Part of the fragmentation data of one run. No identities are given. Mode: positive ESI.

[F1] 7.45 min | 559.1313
80.053 | 49
163.140 | 88
166.083 | 77
207.210 | 49
208.031 | 55
209.008 | 77
224.062 | 85
229.056 | 44
283.047 | 47
285.021 | 57
303.068 | 55
356.082 | 71
359.063 | 47
365.328 | 60
372.265 | 49
373.100 | 52
473.159 | 49
524.373 | 74
559.125 | 999

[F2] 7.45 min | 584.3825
89.056 | 33
113.133 | 51
165.097 | 29
168.106 | 47
221.138 | 76
233.959 | 34
243.148 | 31
261.036 | 40
265.168 | 34
291.209 | 34
407.329 | 33
415.310 | 39
445.283 | 34
461.277 | 42
489.312 | 36
538.085 | 34
541.281 | 53
569.484 | 34
581.255 | 34
581.899 | 100
582.403 | 36
584.382 | 999

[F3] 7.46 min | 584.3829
87.045 | 33
97.100 | 30
109.101 | 28
133.084 | 25
177.116 | 49
188.105 | 31
224.242 | 27
255.148 | 27
273.932 | 40
280.258 | 58
300.232 | 35
338.965 | 35
366.275 | 39
393.227 | 33
416.717 | 43
491.383 | 30
520.426 | 29
573.391 | 54
573.905 | 25
581.237 | 33
582.403 | 60
584.383 | 999

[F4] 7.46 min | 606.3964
99.115 | 44
113.148 | 40
127.144 | 73
146.097 | 49
149.127 | 51
183.017 | 51
216.167 | 45
221.137 | 42
265.171 | 62
305.182 | 49
455.353 | 44
493.288 | 40
537.286 | 38
555.817 | 60
596.534 | 51
601.997 | 42
603.386 | 67
603.447 | 42
603.885 | 40
604.009 | 40
604.418 | 96
606.395 | 999

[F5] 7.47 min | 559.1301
89.061 | 48
111.071 | 60
177.109 | 65
221.007 | 51
261.130 | 62
288.010 | 51
300.230 | 81
322.743 | 48
347.264 | 48
357.045 | 53
374.102 | 48
395.715 | 83
460.324 | 51
463.238 | 53
487.299 | 51
489.286 | 53
520.330 | 92
526.291 | 51
556.301 | 48
557.256 | 78
557.291 | 67
559.130 | 999

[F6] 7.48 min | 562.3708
80.949 | 70
161.118 | 38
177.117 | 46
221.143 | 66
244.160 | 34
263.958 | 34
270.283 | 37
310.309 | 37
393.141 | 38
395.725 | 52
410.974 | 49
422.250 | 38
515.359 | 41
521.219 | 40
551.369 | 36
558.125 | 50
559.134 | 275
559.381 | 52
560.070 | 38
560.141 | 64
560.395 | 61
562.371 | 999

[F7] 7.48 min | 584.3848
85.101 | 31
95.088 | 30
98.103 | 31
111.071 | 44
133.087 | 42
134.082 | 31
177.107 | 25
183.101 | 32
199.121 | 55
221.173 | 35
254.144 | 57
255.071 | 24
262.139 | 29
279.162 | 36
344.253 | 37
391.043 | 25
397.249 | 40
421.240 | 27
479.762 | 25
529.369 | 30
550.353 | 38
584.383 | 999

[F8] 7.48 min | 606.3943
89.062 | 39
117.089 | 41
141.125 | 47
199.129 | 41
221.134 | 45
289.184 | 64
309.157 | 36
313.202 | 38
446.342 | 38
481.040 | 48
481.357 | 38
482.367 | 38
485.393 | 47
497.265 | 48
567.320 | 39
568.308 | 38
585.266 | 38
595.921 | 54
603.912 | 102
604.412 | 36
604.767 | 50
606.394 | 999

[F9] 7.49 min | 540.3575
89.057 | 46
102.066 | 33
133.091 | 56
142.941 | 26
155.181 | 33
169.195 | 35
177.103 | 25
199.123 | 27
276.156 | 42
285.015 | 48
355.073 | 45
373.092 | 25
415.215 | 26
448.008 | 38
481.244 | 70
482.363 | 31
491.320 | 43
525.362 | 31
530.383 | 36
538.385 | 25
538.856 | 39
540.357 | 999

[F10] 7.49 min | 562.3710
80.054 | 31
89.058 | 78
161.117 | 35
203.189 | 33
207.100 | 29
241.105 | 25
281.261 | 38
322.239 | 28
326.887 | 35
342.190 | 39
371.395 | 38
427.180 | 29
439.254 | 33
487.272 | 25
505.293 | 25
536.857 | 39
547.243 | 25
559.136 | 101
559.187 | 36
560.130 | 112
560.393 | 26
562.367 | 999

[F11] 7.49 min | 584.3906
146.094 | 42
151.070 | 40
161.138 | 32
177.105 | 37
199.095 | 38
199.128 | 32
207.119 | 47
255.045 | 40
315.046 | 35
333.257 | 38
343.217 | 45
375.208 | 32
389.311 | 47
482.267 | 50
503.275 | 37
508.265 | 38
553.320 | 38
554.594 | 33
558.321 | 38
577.122 | 60
581.900 | 33
584.385 | 999

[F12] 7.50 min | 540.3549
89.060 | 42
117.998 | 20
127.157 | 20
133.084 | 54
144.083 | 21
177.108 | 40
188.109 | 45
218.162 | 21
224.069 | 25
224.143 | 21
232.123 | 25
275.114 | 21
299.070 | 23
344.703 | 24
383.356 | 31
429.098 | 21
481.099 | 21
501.357 | 25
529.868 | 30
537.864 | 52
538.373 | 32
540.357 | 999

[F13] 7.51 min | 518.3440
86.104 | 47
177.114 | 101
188.105 | 45
207.087 | 35
221.140 | 43
244.132 | 43
445.331 | 41
459.329 | 47
470.357 | 70
475.250 | 35
475.302 | 39
476.163 | 51
478.300 | 56
479.311 | 51
485.052 | 37
492.780 | 37
497.315 | 39
501.389 | 49
515.459 | 37
515.724 | 45
515.883 | 54
518.346 | 999

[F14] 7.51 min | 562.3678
89.059 | 72
145.017 | 42
177.117 | 76
235.076 | 56
249.072 | 42
277.089 | 32
321.182 | 62
399.337 | 38
431.007 | 42
438.053 | 58
450.788 | 60
485.306 | 38
494.273 | 40
497.087 | 36
500.309 | 40
506.985 | 34
551.897 | 42
560.088 | 32
560.134 | 90
560.365 | 56
562.368 | 999

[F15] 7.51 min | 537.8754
87.046 | 659
160.021 | 568
177.116 | 659
210.116 | 726
214.157 | 931
285.001 | 613
300.323 | 749
309.149 | 409
368.179 | 545
371.063 | 999
430.156 | 409
435.197 | 386
441.275 | 681
477.390 | 613
488.327 | 386
491.374 | 386
493.303 | 726
496.250 | 454
507.857 | 431
512.336 | 500
529.354 | 363
529.848 | 431

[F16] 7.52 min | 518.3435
89.061 | 57
133.083 | 48
146.092 | 26
184.990 | 39
186.020 | 34
232.136 | 29
233.134 | 34
243.159 | 43
359.025 | 29
367.133 | 24
397.235 | 29
457.329 | 31
476.433 | 27
477.276 | 34
477.451 | 35
478.339 | 25
485.083 | 27
499.291 | 24
503.384 | 28
513.034 | 28
516.345 | 42
518.344 | 999

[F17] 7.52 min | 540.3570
89.065 | 37
133.088 | 35
149.124 | 35
175.131 | 38
180.904 | 53
247.166 | 35
322.165 | 55
322.250 | 30
348.266 | 32
371.102 | 50
375.232 | 46
422.307 | 32
425.052 | 35
473.463 | 40
475.263 | 40
483.371 | 32
494.239 | 30
497.307 | 35
503.300 | 37
529.368 | 40
537.328 | 32
540.356 | 999

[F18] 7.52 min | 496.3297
85.101 | 64
143.075 | 75
155.098 | 64
181.087 | 75
183.031 | 122
188.102 | 130
190.120 | 81
196.122 | 84
223.164 | 75
225.112 | 93
371.050 | 61
373.215 | 81
384.743 | 93
457.330 | 61
473.885 | 78
476.263 | 93
477.817 | 81
478.914 | 104
485.345 | 136
493.305 | 87
494.337 | 119
496.330 | 999

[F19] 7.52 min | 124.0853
123.050 | 47
123.088 | 226
124.039 | 71
124.086 | 999

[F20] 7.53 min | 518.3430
82.945 | 32
89.059 | 62
118.085 | 26
133.085 | 50
155.090 | 44
177.112 | 31
191.186 | 29
273.087 | 35
281.049 | 40
313.342 | 35
322.739 | 36
395.729 | 26
419.266 | 32
424.841 | 36
457.368 | 29
477.292 | 34
484.687 | 28
501.297 | 26
508.336 | 34
515.330 | 61
516.318 | 28
518.344 | 999

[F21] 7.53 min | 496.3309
83.086 | 48
85.101 | 31
177.113 | 55
232.129 | 37
239.236 | 37
349.147 | 31
374.722 | 41
427.262 | 41
435.332 | 43
439.331 | 39
447.361 | 31
457.375 | 35
476.280 | 31
477.227 | 39
485.339 | 44
493.336 | 92
494.058 | 31
494.334 | 59
496.328 | 999

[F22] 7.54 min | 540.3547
89.050 | 66
90.976 | 54
169.089 | 97
173.137 | 115
184.081 | 72
188.103 | 78
224.094 | 54
297.237 | 63
299.194 | 72
300.731 | 81
371.110 | 48
373.088 | 57
408.342 | 51
422.296 | 60
432.224 | 54
501.352 | 127
525.279 | 63
529.877 | 66
537.295 | 66
538.420 | 63
538.519 | 63
540.357 | 999

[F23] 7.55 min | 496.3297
80.947 | 39
102.065 | 36
117.073 | 46
133.084 | 46
133.099 | 53
135.122 | 46
181.071 | 46
228.086 | 42
230.111 | 36
232.132 | 46
300.726 | 42
345.256 | 36
373.217 | 84
384.749 | 35
421.371 | 46
433.345 | 38
481.996 | 34
485.335 | 74
493.345 | 53
494.349 | 88
494.567 | 36
496.328 | 999

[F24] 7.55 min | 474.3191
85.105 | 76
87.044 | 76
89.060 | 96
133.084 | 164
137.053 | 65
172.990 | 68
177.110 | 65
191.188 | 73
192.183 | 76
201.136 | 71
249.145 | 68
253.093 | 65
269.226 | 65
294.231 | 65
310.946 | 62
346.250 | 85
361.278 | 56
407.328 | 65
431.358 | 62
457.348 | 68
471.342 | 121
474.316 | 999

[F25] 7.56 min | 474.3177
81.074 | 79
131.090 | 177
134.087 | 102
139.022 | 76
179.067 | 69
198.855 | 99
229.154 | 69
248.094 | 66
258.112 | 76
322.236 | 118
327.220 | 59
347.222 | 76
362.960 | 59
371.203 | 62
409.260 | 85
427.356 | 92
438.344 | 66
457.330 | 89
458.724 | 82
471.427 | 95
472.438 | 85
474.319 | 999

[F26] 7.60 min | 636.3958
89.061 | 68
125.092 | 74
153.161 | 80
173.075 | 74
193.007 | 68
249.159 | 62
275.210 | 68
306.298 | 62
337.267 | 74
462.316 | 128
467.024 | 71
493.277 | 77
505.235 | 59
532.308 | 56
547.446 | 95
548.397 | 71
554.360 | 59
593.351 | 59
612.387 | 62
619.237 | 83
633.159 | 86
636.398 | 999

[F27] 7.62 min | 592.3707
80.942 | 86
133.088 | 94
176.113 | 124
241.216 | 94
243.209 | 101
358.807 | 86
365.318 | 94
374.200 | 109
397.294 | 94
441.371 | 150
441.733 | 101
490.404 | 101
496.263 | 98
512.316 | 120
553.303 | 86
558.036 | 83
569.299 | 90
581.375 | 109
582.383 | 83
589.865 | 83
590.390 | 83
592.369 | 999

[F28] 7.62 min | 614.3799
113.135 | 84
133.079 | 87
139.033 | 67
140.071 | 77
175.140 | 74
176.143 | 70
183.116 | 77
201.036 | 87
219.075 | 70
301.089 | 87
305.182 | 74
440.331 | 84
441.364 | 90
457.300 | 74
496.365 | 74
576.221 | 70
597.451 | 97
610.831 | 74
611.314 | 74
611.407 | 114
612.403 | 194
614.382 | 999

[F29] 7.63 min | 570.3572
122.062 | 35
125.100 | 41
146.093 | 35
155.130 | 33
168.107 | 65
177.127 | 64
200.124 | 51
206.109 | 43
221.138 | 54
244.980 | 35
262.090 | 38
276.157 | 59
289.053 | 46
309.181 | 41
421.064 | 33
441.251 | 45
550.868 | 45
559.361 | 49
559.854 | 43
566.806 | 35
568.402 | 35
570.359 | 999

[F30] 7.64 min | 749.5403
86.097 | 36
99.117 | 25
109.104 | 23
162.085 | 38
183.062 | 31
239.205 | 41
309.188 | 21
351.261 | 33
425.389 | 21
451.329 | 22
559.079 | 20
570.841 | 32
655.163 | 26
655.556 | 22
671.175 | 20
691.012 | 27
711.393 | 29
731.436 | 23
745.594 | 22
747.446 | 22
747.487 | 37
749.535 | 999

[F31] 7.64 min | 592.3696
149.133 | 101
177.115 | 84
188.100 | 101
212.133 | 63
301.263 | 108
310.306 | 66
338.348 | 87
373.310 | 56
397.234 | 94
409.033 | 63
411.357 | 87
419.205 | 59
532.822 | 80
537.889 | 66
553.300 | 73
562.366 | 66
581.387 | 59
582.877 | 77
589.429 | 80
592.369 | 999

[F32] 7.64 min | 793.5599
199.128 | 38
228.024 | 32
248.992 | 52
360.343 | 29
393.262 | 31
403.231 | 32
424.332 | 36
467.346 | 31
511.797 | 45
535.004 | 32
549.376 | 41
607.427 | 38
623.387 | 56
648.432 | 34
655.311 | 38
667.420 | 40
756.509 | 41
787.483 | 40
790.492 | 40
791.377 | 54
791.531 | 63
793.569 | 999

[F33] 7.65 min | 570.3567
90.065 | 32
133.062 | 32
135.078 | 31
151.070 | 44
159.081 | 34
175.146 | 32
195.139 | 44
210.115 | 115
215.093 | 46
236.969 | 49
276.148 | 41
315.161 | 51
386.198 | 37
462.241 | 53
467.327 | 32
510.269 | 32
513.359 | 35
544.534 | 37
546.272 | 37
567.339 | 40
568.379 | 46
570.354 | 999

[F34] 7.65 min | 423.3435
100.948 | 40
109.101 | 77
121.103 | 45
151.150 | 41
161.096 | 40
161.130 | 45
176.149 | 62
180.145 | 64
188.992 | 45
191.106 | 56
195.131 | 40
201.169 | 49
203.176 | 45
237.090 | 53
245.196 | 102
311.208 | 43
357.994 | 73
365.050 | 45
376.011 | 41
421.235 | 40
421.337 | 45
423.346 | 999

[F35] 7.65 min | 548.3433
89.061 | 40
127.044 | 52
133.084 | 79
134.090 | 45
146.094 | 40
163.006 | 36
177.108 | 47
191.103 | 42
210.117 | 36
225.073 | 39
232.111 | 52
239.140 | 58
271.223 | 37
290.933 | 44
410.981 | 39
489.282 | 37
505.293 | 36
545.053 | 52
545.394 | 36
546.273 | 36
546.488 | 39
548.342 | 999

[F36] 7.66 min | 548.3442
80.057 | 37
102.067 | 57
144.077 | 55
159.079 | 37
163.104 | 35
210.121 | 45
233.078 | 40
236.021 | 31
259.106 | 36
269.207 | 37
361.314 | 37
414.976 | 33
417.334 | 61
423.356 | 36
490.986 | 36
491.298 | 32
530.001 | 40
545.349 | 44
545.392 | 62
545.504 | 62
546.385 | 49
548.346 | 999

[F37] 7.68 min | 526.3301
87.046 | 46
89.059 | 38
133.085 | 37
144.078 | 37
147.118 | 31
155.074 | 47
157.105 | 37
177.109 | 37
199.121 | 32
199.148 | 30
225.073 | 32
232.128 | 31
264.188 | 32
265.168 | 29
276.107 | 36
314.171 | 34
467.364 | 31
484.050 | 39
508.418 | 33
515.341 | 32
523.341 | 66
526.328 | 999

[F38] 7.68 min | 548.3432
89.055 | 49
133.093 | 49
135.087 | 55
145.077 | 42
177.085 | 32
177.104 | 30
198.036 | 41
210.120 | 36
257.137 | 33
261.130 | 36
312.078 | 32
396.771 | 32
406.982 | 32
463.355 | 33
486.298 | 30
508.363 | 42
515.304 | 64
535.385 | 35
545.343 | 33
545.409 | 32
545.811 | 33
548.345 | 999

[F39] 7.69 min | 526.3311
82.944 | 19
89.060 | 31
144.074 | 38
148.073 | 19
151.075 | 29
152.113 | 26
166.091 | 26
197.134 | 24
201.076 | 20
221.134 | 27
227.191 | 22
275.209 | 21
343.233 | 24
355.331 | 24
407.319 | 35
462.988 | 21
493.309 | 20
523.270 | 31
523.340 | 28
523.860 | 32
524.328 | 34
526.328 | 999

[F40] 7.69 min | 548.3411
89.054 | 52
161.119 | 79
188.088 | 68
221.148 | 47
225.175 | 52
227.053 | 56
227.252 | 45
290.214 | 54
307.008 | 59
307.126 | 54
307.186 | 47
324.692 | 52
338.099 | 66
420.730 | 61
436.013 | 45
481.252 | 45
490.299 | 47
523.268 | 47
525.214 | 63
533.393 | 50
545.246 | 50
548.341 | 999

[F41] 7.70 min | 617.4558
204.976 | 65
215.918 | 56
229.920 | 72
243.939 | 120
244.925 | 52
245.936 | 201
246.920 | 103
247.931 | 68
248.917 | 56
267.938 | 56
274.928 | 51
287.952 | 124
289.941 | 53
290.925 | 66
331.956 | 134
351.963 | 100
393.971 | 175
475.999 | 146
477.984 | 115
540.009 | 243
614.387 | 53
617.462 | 999

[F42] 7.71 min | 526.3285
116.061 | 82
135.120 | 95
147.077 | 72
187.153 | 75
207.176 | 116
254.141 | 72
257.153 | 95
305.134 | 109
349.190 | 85
352.742 | 85
374.254 | 78
409.329 | 102
426.954 | 92
441.800 | 136
466.287 | 72
481.280 | 89
485.330 | 85
501.793 | 72
516.852 | 72
523.827 | 170
524.367 | 133
526.329 | 999

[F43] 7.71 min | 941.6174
200.124 | 21
206.912 | 18
215.028 | 16
217.028 | 18
261.025 | 16
286.967 | 15
311.079 | 15
386.037 | 23
400.983 | 15
413.379 | 15
478.391 | 17
495.338 | 23
495.783 | 17
496.361 | 32
539.255 | 16
595.335 | 19
597.342 | 13
627.188 | 21
647.419 | 18
899.013 | 13
937.685 | 29
941.617 | 999

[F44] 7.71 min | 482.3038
80.948 | 53
82.077 | 73
105.072 | 56
124.081 | 73
133.087 | 46
155.097 | 63
191.182 | 46
210.120 | 80
211.072 | 75
221.071 | 44
228.177 | 48
259.133 | 58
423.286 | 41
425.367 | 41
444.122 | 46
479.293 | 157
479.336 | 46
479.365 | 46
480.294 | 133
482.302 | 999

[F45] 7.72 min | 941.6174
217.095 | 12
229.190 | 14
287.143 | 14
331.184 | 16
352.057 | 12
359.845 | 14
371.427 | 16
435.205 | 12
445.049 | 11
449.053 | 12
471.316 | 12
519.231 | 11
543.005 | 12
613.021 | 12
761.419 | 16
862.584 | 12
919.555 | 12
923.637 | 31
928.817 | 12
937.663 | 22
938.528 | 17
941.618 | 999

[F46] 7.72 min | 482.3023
87.068 | 101
97.102 | 69
103.066 | 80
133.083 | 83
199.118 | 87
227.117 | 94
237.028 | 87
261.008 | 94
291.263 | 66
313.197 | 94
326.135 | 83
331.041 | 101
333.284 | 69
347.178 | 97
423.352 | 76
479.274 | 187
479.329 | 83
479.353 | 83
479.801 | 73
480.428 | 76
482.303 | 999

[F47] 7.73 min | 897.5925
107.967 | 19
132.987 | 18
133.099 | 18
184.073 | 15
185.080 | 15
216.919 | 17
283.052 | 18
349.311 | 16
351.242 | 18
360.066 | 20
382.965 | 17
394.061 | 15
413.374 | 19
423.345 | 20
524.310 | 19
553.034 | 30
617.475 | 16
715.097 | 19
719.325 | 18
799.299 | 16
804.977 | 24
897.591 | 999

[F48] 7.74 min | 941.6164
134.069 | 23
161.140 | 27
181.124 | 18
199.097 | 17
221.095 | 22
261.071 | 45
277.121 | 21
307.270 | 31
374.267 | 22
376.195 | 20
419.225 | 17
454.209 | 17
500.357 | 26
529.210 | 17
534.135 | 17
560.264 | 20
568.298 | 17
722.229 | 17
815.641 | 22
879.636 | 19
920.677 | 33
941.619 | 999

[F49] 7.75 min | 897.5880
134.067 | 12
256.205 | 8
257.078 | 8
259.171 | 9
341.700 | 12
419.217 | 12
444.972 | 13
459.312 | 9
467.318 | 9
473.321 | 15
493.339 | 9
551.297 | 20
627.433 | 9
760.640 | 10
828.534 | 11
834.185 | 9
865.393 | 9
876.713 | 12
888.598 | 10
893.673 | 15
894.629 | 13
897.591 | 999

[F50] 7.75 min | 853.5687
188.068 | 12
207.026 | 12
243.118 | 12
287.132 | 21
310.198 | 12
311.202 | 11
329.198 | 16
345.058 | 11
381.797 | 16
404.998 | 12
407.276 | 12
420.368 | 21
611.235 | 11
677.492 | 11
766.772 | 11
784.212 | 14
849.564 | 12
849.619 | 33
850.604 | 12
851.569 | 16
852.018 | 11
853.567 | 999

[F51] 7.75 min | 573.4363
95.047 | 71
95.087 | 49
100.119 | 71
127.037 | 55
160.089 | 44
184.977 | 44
210.077 | 40
237.152 | 47
307.197 | 77
320.285 | 40
341.225 | 38
361.116 | 49
435.381 | 49
501.074 | 40
515.317 | 49
516.317 | 49
531.026 | 64
535.892 | 42
565.360 | 49
570.359 | 120
571.402 | 97
573.436 | 999

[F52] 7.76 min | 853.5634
184.073 | 6
201.107 | 7
229.153 | 9
246.107 | 6
316.007 | 7
335.180 | 8
336.209 | 8
388.986 | 8
407.359 | 8
421.219 | 8
424.337 | 8
479.246 | 6
481.320 | 7
590.099 | 6
727.330 | 6
763.232 | 7
794.772 | 7
848.859 | 8
849.633 | 15
849.679 | 6
850.620 | 15
853.563 | 999

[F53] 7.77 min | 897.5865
133.079 | 14
179.107 | 18
195.091 | 14
201.104 | 13
221.137 | 16
241.100 | 13
255.100 | 16
309.186 | 18
359.916 | 16
448.981 | 15
460.237 | 13
521.264 | 22
523.258 | 18
658.473 | 15
812.549 | 25
859.544 | 15
863.100 | 13
893.637 | 34
895.314 | 33
895.558 | 22
895.647 | 17
897.592 | 999

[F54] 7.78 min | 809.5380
83.086 | 8
133.063 | 9
149.095 | 6
171.062 | 6
219.131 | 8
225.913 | 6
263.113 | 6
305.178 | 8
342.769 | 6
365.063 | 9
391.204 | 8
486.344 | 6
500.324 | 8
515.287 | 6
529.268 | 6
628.508 | 6
748.043 | 6
805.456 | 7
805.576 | 10
806.701 | 7
807.270 | 8
809.539 | 999

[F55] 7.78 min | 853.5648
133.051 | 13
147.078 | 12
161.094 | 11
232.098 | 13
275.098 | 12
296.256 | 13
308.152 | 12
339.000 | 12
341.307 | 12
407.338 | 12
409.333 | 12
463.093 | 13
491.296 | 13
512.225 | 11
539.263 | 11
632.044 | 11
819.088 | 13
819.918 | 11
850.597 | 12
850.955 | 11
851.548 | 22
853.567 | 999

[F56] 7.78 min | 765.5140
151.069 | 19
217.100 | 13
226.069 | 13
230.109 | 14
257.185 | 12
272.149 | 14
289.187 | 20
347.162 | 12
375.055 | 18
427.326 | 13
441.306 | 17
465.274 | 13
474.268 | 13
503.053 | 14
530.976 | 13
583.317 | 14
719.803 | 13
762.491 | 14
763.178 | 12
763.398 | 15
763.491 | 26
765.515 | 999

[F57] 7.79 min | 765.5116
135.113 | 6
171.061 | 5
199.107 | 6
209.079 | 7
244.121 | 8
271.049 | 8
273.123 | 8
303.141 | 7
331.171 | 6
377.188 | 5
391.346 | 5
419.224 | 10
465.255 | 6
477.328 | 5
507.276 | 8
568.030 | 7
572.976 | 5
755.671 | 6
759.375 | 8
760.320 | 5
762.561 | 7
765.511 | 999

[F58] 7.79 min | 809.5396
113.065 | 19
125.056 | 10
131.069 | 11
133.063 | 10
173.079 | 19
200.855 | 12
215.089 | 12
254.822 | 14
272.933 | 10
287.148 | 10
288.147 | 12
331.173 | 10
361.955 | 21
375.196 | 12
385.180 | 12
391.985 | 11
480.176 | 15
579.396 | 15
604.313 | 12
621.297 | 12
769.438 | 11
809.540 | 999

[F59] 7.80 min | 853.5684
133.077 | 13
164.927 | 15
311.124 | 16
403.249 | 26
420.196 | 17
487.305 | 13
509.069 | 14
515.298 | 14
540.312 | 13
579.237 | 13
589.409 | 15
650.393 | 16
668.483 | 13
765.504 | 15
792.201 | 17
818.536 | 14
821.604 | 19
824.982 | 13
835.597 | 13
843.406 | 14
851.600 | 15
853.565 | 999

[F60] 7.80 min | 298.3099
102.075 | 164
158.155 | 137
214.219 | 164
221.134 | 151
227.141 | 178
229.019 | 130
253.179 | 185
256.263 | 999
257.265 | 500
258.278 | 233
259.171 | 144
296.296 | 123
